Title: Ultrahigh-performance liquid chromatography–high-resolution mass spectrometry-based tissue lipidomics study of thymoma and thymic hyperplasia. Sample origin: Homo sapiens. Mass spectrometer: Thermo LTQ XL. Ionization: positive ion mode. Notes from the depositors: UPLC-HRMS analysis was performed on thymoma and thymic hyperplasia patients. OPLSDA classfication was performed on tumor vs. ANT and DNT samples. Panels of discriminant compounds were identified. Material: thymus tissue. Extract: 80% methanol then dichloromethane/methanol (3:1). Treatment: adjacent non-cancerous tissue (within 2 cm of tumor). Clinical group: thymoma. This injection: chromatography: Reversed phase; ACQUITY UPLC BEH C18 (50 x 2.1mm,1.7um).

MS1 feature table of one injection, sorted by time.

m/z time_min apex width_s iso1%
814.721 13.75 5.5e3 3 -
430.420 13.75 3.7e3 25 -
200.017 13.77 6.5e3 5 -
426.319 13.77 4.5e3 20 61
273.494 13.77 4.0e3 27 -
853.686 13.77 3.9e3 33 -
883.646 13.80 6.4e3 15 -
118.122 13.80 4.9e3 4 -
972.734 13.80 4.5e3 14 -
429.439 13.80 4.0e3 24 -
384.306 13.80 3.6e3 34 -
783.608 13.80 3.5e3 21 -
897.638 13.80 3.3e3 9 -
875.574 13.80 3.3e3 5 -
813.649 13.84 8.7e3 14 59
813.730 13.84 7.9e3 17 45
338.323 13.84 4.6e3 29 -
813.719 13.85 8.8e3 31 -
813.659 13.85 7.2e3 20 71
200.020 13.85 6.5e3 5 -
835.664 13.85 6.1e3 19 81
429.434 13.85 5.1e3 33 -
300.202 13.85 4.1e3 17 -
814.643 13.85 4.1e3 29 -
190.106 13.85 3.9e3 11 -
813.603 13.85 3.7e3 7 -
973.736 13.85 3.6e3 10 -
791.571 13.85 3.2e3 12 -
384.372 13.87 8.7e3 10 -
813.761 13.87 4.2e3 10 -
790.631 13.89 2.7e4 14 45
756.589 13.89 2.4e4 15 42
428.391 13.89 4.4e3 42 -
769.694 13.89 4.3e3 26 -
384.322 13.90 6.4e3 31 -
639.638 13.90 5.1e3 7 -
787.596 13.90 5.0e3 5 -
594.582 13.92 4.5e4 11 36
429.368 13.92 6.3e3 17 -
746.578 13.92 4.5e3 8 -
576.570 13.92 3.9e3 7 -
472.446 13.92 3.2e3 37 -
787.728 13.94 5.1e3 6 -
946.720 13.94 4.2e3 9 -
573.445 13.94 4.0e3 25 -
413.311 13.95 3.9e3 17 -
387.357 13.95 3.5e3 35 -
429.395 13.97 1.7e4 12 -
691.670 13.97 1.1e4 8 37
236.113 13.97 6.4e3 33 -
810.652 13.97 6.1e3 18 -
384.314 13.97 6.0e3 18 -
732.579 13.97 4.4e3 19 -
196.920 13.97 4.0e3 15 -
774.647 13.97 3.6e3 8 -
892.677 13.97 3.2e3 12 83
384.337 13.99 2.3e4 23 29
579.590 13.99 1.7e4 19 -
857.630 13.99 9.7e3 13 72
839.698 13.99 9.7e3 15 -
572.441 13.99 9.4e3 17 -
338.330 13.99 9.2e3 24 -
429.423 13.99 8.7e3 8 -
200.019 13.99 8.4e3 8 -
415.389 13.99 8.3e3 62 -
458.439 13.99 8.2e3 77 -
800.068 13.99 4.5e3 19 -
429.428 13.99 4.2e3 48 -
966.381 13.99 3.8e3 11 -
232.050 13.99 3.7e3 58 -
618.484 13.99 3.4e3 8 -
161.107 13.99 3.3e3 26 -
300.202 13.99 3.3e3 11 -
767.687 14.00 3.9e4 24 -
816.646 14.00 2.8e4 22 46
787.707 14.00 1.5e4 13 44
429.419 14.00 1.4e4 33 -
338.335 14.00 6.5e3 15 -
961.927 14.00 4.0e3 13 -
788.626 14.02 1.1e4 12 -
809.649 14.02 1.0e4 16 -
840.701 14.02 8.5e3 9 -
787.614 14.02 6.0e3 13 -
628.600 14.02 4.9e3 12 -
604.603 14.02 4.3e3 11 -
331.340 14.02 4.1e3 75 -
698.254 14.02 3.9e3 8 -
471.451 14.02 3.7e3 33 -
631.622 14.02 3.6e3 7 -
846.227 14.02 3.4e3 11 -
665.654 14.04 9.2e3 10 -
384.395 14.04 3.4e3 9 -
151.096 14.04 3.2e3 26 -
180.081 14.05 4.1e3 41 -
430.420 14.05 3.7e3 10 -
279.094 14.05 3.4e3 55 -
430.395 14.05 3.2e3 25 -
384.335 14.07 2.0e4 23 -
768.690 14.07 1.9e4 24 -
102.126 14.07 9.0e3 13 -
368.425 14.07 7.9e3 44 -
663.454 14.07 6.0e3 22 -
413.381 14.07 5.5e3 34 -
642.579 14.07 4.2e3 9 -
384.381 14.07 4.2e3 22 -
424.301 14.07 3.8e3 27 -
602.586 14.07 3.8e3 6 -
178.159 14.07 3.6e3 21 -
921.622 14.07 3.3e3 9 -
107.352 14.07 3.2e3 77 -
198.148 14.08 1.2e4 21 -
664.586 14.08 9.9e3 13 -
429.367 14.08 6.1e3 14 -
429.519 14.08 5.5e3 5 -
759.638 14.08 5.0e3 18 -
157.134 14.08 4.9e3 29 -
666.658 14.08 4.4e3 8 -
429.372 14.10 7.0e3 44 -
205.086 14.10 5.4e3 17 -
813.734 14.10 5.2e3 31 -
762.599 14.10 4.0e3 33 -
884.651 14.10 3.5e3 40 -
337.329 14.10 3.3e3 36 -
384.325 14.12 7.7e3 15 -
813.658 14.12 7.4e3 17 -
814.727 14.12 4.1e3 27 -
312.017 14.12 3.9e3 7 -
338.318 14.13 5.2e3 5 -
100.075 14.13 4.9e3 40 -
747.572 14.13 4.3e3 31 -
133.105 14.13 3.3e3 19 -
338.331 14.15 9.9e3 10 -
430.397 14.15 4.0e3 16 -
966.425 14.17 3.9e3 4 -
618.512 14.17 3.5e3 11 -
111.055 14.17 3.3e3 28 -
896.711 14.18 3.3e4 7 73
924.742 14.18 2.3e4 7 54
429.524 14.18 4.6e3 4 -
193.974 14.18 4.4e3 42 -
516.425 14.18 3.9e3 52 -
146.081 14.18 3.1e3 13 -
845.877 14.20 4.9e3 13 83
891.883 14.22 1.6e4 8 61
200.023 14.22 7.8e3 20 -
901.668 14.22 3.7e3 5 -
868.678 14.22 3.3e3 13 -
810.680 14.23 1.4e4 9 40
788.631 14.23 6.7e3 8 64
782.605 14.23 6.1e3 10 -
384.388 14.23 4.9e3 13 -
429.529 14.23 4.5e3 4 -
682.597 14.23 3.6e3 13 -
698.254 14.23 3.6e3 41 -
654.565 14.25 6.3e3 12 -
787.645 14.25 5.9e3 14 -
488.393 14.25 5.8e3 29 -
384.314 14.25 4.6e3 18 -
801.617 14.25 4.3e3 21 -
726.623 14.25 4.2e3 6 -
508.559 14.25 4.2e3 4 -
473.393 14.27 6.6e3 45 -
284.332 14.27 3.6e3 25 -
384.400 14.27 3.3e3 18 -
680.582 14.28 4.1e4 8 42
708.612 14.28 2.3e4 8 37
774.599 14.28 2.1e4 10 49
842.661 14.28 7.3e3 10 -
787.629 14.28 4.7e3 8 -
104.070 14.30 1.1e4 20 -
187.047 14.30 3.9e3 23 -
783.608 14.30 3.7e3 33 -
721.681 14.30 3.3e3 38 -
675.675 14.31 2.0e4 22 41
784.665 14.31 2.0e4 9 56
706.598 14.31 1.8e4 10 46
593.596 14.31 9.4e3 9 48
592.602 14.31 6.5e3 7 -
312.017 14.31 4.7e3 13 -
902.698 14.31 4.4e3 22 60
782.652 14.31 3.8e3 26 -
769.691 14.31 3.3e3 22 -
522.596 14.33 1.0e4 45 -
734.628 14.33 9.1e3 9 47
360.364 14.33 4.5e3 6 -
824.616 14.33 4.1e3 10 -
1000.787 14.33 4.0e3 17 89
825.620 14.33 3.5e3 10 -
146.081 14.33 3.5e3 23 -
818.589 14.33 3.2e3 5 -
189.102 14.35 4.4e4 53 7
816.702 14.35 2.5e4 9 28
198.145 14.35 1.1e4 13 -
778.654 14.35 6.4e3 62 -
638.654 14.35 5.5e3 9 -
744.590 14.35 5.2e3 10 67
283.019 14.35 4.9e3 39 -
843.666 14.35 4.4e3 19 -
279.094 14.35 3.8e3 29 -
739.628 14.35 3.4e3 24 -
286.927 14.35 3.4e3 40 -
223.149 14.36 1.3e4 47 -
244.191 14.36 1.1e4 11 -
724.608 14.36 4.3e3 12 -
145.017 14.36 4.2e3 10 -
209.154 14.36 4.0e3 32 -
384.366 14.38 9.6e3 37 -
172.064 14.38 5.1e3 41 -
128.070 14.38 4.2e3 28 -
286.238 14.38 3.4e3 30 -
118.122 14.38 3.3e3 25 -
795.688 14.38 3.2e3 5 -
355.368 14.40 4.7e3 25 -
568.565 14.40 3.2e3 10 -
876.683 14.41 1.1e4 9 49
753.643 14.43 4.6e3 73 -
104.115 14.43 4.2e3 27 -
139.058 14.43 3.5e3 22 -
409.018 14.43 3.2e3 7 -
139.123 14.43 3.2e3 23 -
250.956 14.45 4.2e4 130 -
198.141 14.45 1.1e4 8 -
212.149 14.45 4.2e3 47 -
136.062 14.45 3.8e3 36 -
706.607 14.45 3.5e3 7 -
800.614 14.46 7.4e3 10 -
115.086 14.46 4.1e3 6 -
774.640 14.46 3.5e3 5 -
827.698 14.48 1.0e4 20 62
200.019 14.48 8.3e3 35 -
608.596 14.48 7.9e3 8 -
338.319 14.48 5.1e3 19 -
429.433 14.48 4.2e3 24 -
710.527 14.48 4.1e3 8 -
765.642 14.50 6.5e3 6 -
800.651 14.50 4.2e3 15 -
117.102 14.50 4.2e3 95 -
809.625 14.50 3.7e3 9 -
117.146 14.50 3.7e3 44 -
211.092 14.50 3.6e3 16 -
744.592 14.50 3.2e3 6 -
846.619 14.51 7.2e3 17 51
191.086 14.51 5.2e3 63 -
850.668 14.51 5.2e3 11 -
800.627 14.51 4.3e3 11 -
401.410 14.51 3.7e3 16 -
604.601 14.51 3.4e3 6 -
172.133 14.53 5.8e3 47 -
151.061 14.53 4.9e3 30 -
871.647 14.53 3.3e3 8 -
815.714 14.54 6.9e3 10 -
494.565 14.54 6.2e3 37 -
740.639 14.54 5.7e3 19 -
385.343 14.54 5.1e3 9 -
781.675 14.54 3.6e3 30 -
801.656 14.54 3.6e3 7 -
594.599 14.54 3.5e3 5 -
634.612 14.56 1.9e4 9 52
664.460 14.56 7.4e3 16 -
833.709 14.56 4.8e3 13 -
795.690 14.56 4.4e3 21 -
800.063 14.56 4.0e3 5 -
455.420 14.56 3.5e3 33 -
619.525 14.58 9.1e3 21 -
200.020 14.58 5.0e3 8 -
793.673 14.58 5.0e3 14 -
791.574 14.58 3.3e3 9 -
826.668 14.58 3.3e3 14 -
144.065 14.58 3.2e3 10 -
852.683 14.59 2.1e4 9 51
384.336 14.59 2.1e4 27 -
828.682 14.59 1.0e4 17 -
776.651 14.59 7.4e3 11 55
802.666 14.59 4.8e3 10 -
722.648 14.59 3.5e3 24 -
299.306 14.59 3.3e3 22 -
666.603 14.61 1.8e4 7 51
663.452 14.61 1.5e4 40 -
614.571 14.61 1.4e4 69 46
668.617 14.61 1.2e4 6 53
834.635 14.61 1.0e4 7 52
904.714 14.61 7.1e3 20 56
712.608 14.61 4.1e3 36 -
831.692 14.61 3.4e3 9 -
782.650 14.61 3.4e3 46 -
597.600 14.61 3.3e3 15 -
645.542 14.63 1.2e4 7 43
792.670 14.63 1.0e4 37 -
134.987 14.63 8.7e3 26 -
121.120 14.63 5.4e3 8 -
821.704 14.63 4.6e3 10 -
429.426 14.63 4.4e3 7 -
624.629 14.63 4.0e3 36 -
709.514 14.64 3.7e4 49 25
758.605 14.64 3.2e4 8 40
429.418 14.64 1.5e4 17 -
275.278 14.64 7.1e3 33 -
194.060 14.64 5.9e3 19 -
661.515 14.64 5.4e3 7 53
385.362 14.64 5.3e3 49 -
620.530 14.64 4.6e3 23 -
736.541 14.64 4.6e3 50 -
732.589 14.64 4.5e3 8 -
190.106 14.64 3.4e3 22 -
550.627 14.64 3.3e3 34 -
677.691 14.66 1.9e4 10 48
198.143 14.66 1.2e4 13 -
766.654 14.66 1.1e4 59 -
808.620 14.66 1.1e4 10 45
580.602 14.66 9.2e3 6 -
522.560 14.66 9.2e3 11 45
780.633 14.66 8.9e3 41 -
385.339 14.66 7.7e3 9 -
384.381 14.66 5.3e3 10 -
273.494 14.66 4.8e3 26 -
284.331 14.66 3.4e3 25 -
111.055 14.66 3.3e3 6 -
921.758 14.66 3.3e3 8 -
471.451 14.66 3.1e3 30 -
681.483 14.68 3.8e4 43 -
854.699 14.68 1.6e4 17 78
1136.802 14.68 1.0e4 7 64
1015.972 14.68 4.5e3 5 82
785.635 14.68 3.1e3 7 -
996.310 14.69 4.0e3 13 -
989.958 14.71 2.0e4 8 51
635.643 14.71 7.7e3 15 -
789.694 14.71 6.0e3 7 -
178.037 14.71 5.4e3 60 -
429.544 14.71 5.3e3 18 -
660.640 14.71 4.7e3 31 -
820.701 14.71 4.4e3 63 -
139.050 14.71 4.2e3 19 -
628.599 14.73 1.6e4 8 36
200.021 14.73 9.8e3 19 -
798.680 14.73 8.3e3 10 -
855.714 14.73 6.0e3 12 -
1011.938 14.73 5.2e3 13 70
119.089 14.73 5.1e3 12 -
880.716 14.73 4.5e3 20 -
294.982 14.73 4.1e3 57 -
523.599 14.73 4.1e3 47 -
737.546 14.73 3.2e3 12 -
251.144 14.74 1.8e4 107 -
810.635 14.74 9.7e3 8 -
803.700 14.74 6.1e3 9 -
1047.796 14.74 5.7e3 55 -
829.685 14.74 5.2e3 19 -
272.223 14.74 4.7e3 10 -
171.067 14.74 3.9e3 51 -
146.081 14.74 3.4e3 9 -
764.573 14.76 6.6e3 27 -
161.107 14.76 3.2e3 20 -
781.636 14.78 5.0e3 28 -
685.434 14.78 4.0e3 31 -
722.648 14.78 4.0e3 15 -
284.295 14.78 3.5e3 37 -
670.610 14.79 1.3e4 16 -
784.620 14.79 9.4e3 18 52
818.661 14.79 4.8e3 15 -
966.461 14.79 4.5e3 33 -
606.602 14.79 3.8e3 7 -
618.537 14.79 3.7e3 28 -
146.118 14.79 3.2e3 33 -
384.337 14.81 1.9e4 32 -
102.125 14.81 8.8e3 12 -
682.486 14.81 8.0e3 31 -
819.664 14.81 5.0e3 6 -
784.633 14.81 4.5e3 10 -
408.336 14.81 4.3e3 10 -
975.754 14.81 3.9e3 7 -
903.745 14.81 3.8e3 18 -
1053.952 14.81 3.5e3 10 -
328.284 14.81 3.2e3 24 -
701.410 14.81 3.2e3 7 -
841.714 14.82 2.4e4 12 53
815.736 14.82 1.9e4 13 47
815.664 14.82 1.8e4 9 54
816.732 14.82 1.3e4 9 -
844.677 14.82 1.1e4 11 37
1046.794 14.82 1.0e4 20 -
102.126 14.82 9.6e3 19 -
928.759 14.82 5.0e3 38 -
631.619 14.82 4.6e3 15 -
754.618 14.82 3.6e3 31 -
404.313 14.82 3.4e3 101 -
885.662 14.84 1.9e4 9 -
656.581 14.84 1.5e4 37 -
644.594 14.84 1.0e4 8 59
894.694 14.84 8.5e3 9 53
786.599 14.84 7.1e3 13 -
721.644 14.84 7.1e3 15 -
738.623 14.84 6.7e3 55 64
1005.950 14.84 6.4e3 6 76
1027.932 14.84 6.1e3 5 -
876.728 14.84 4.7e3 23 -
899.652 14.84 4.7e3 12 -
953.649 14.84 4.6e3 12 -
299.306 14.84 4.0e3 15 -
204.179 14.84 3.3e3 6 -
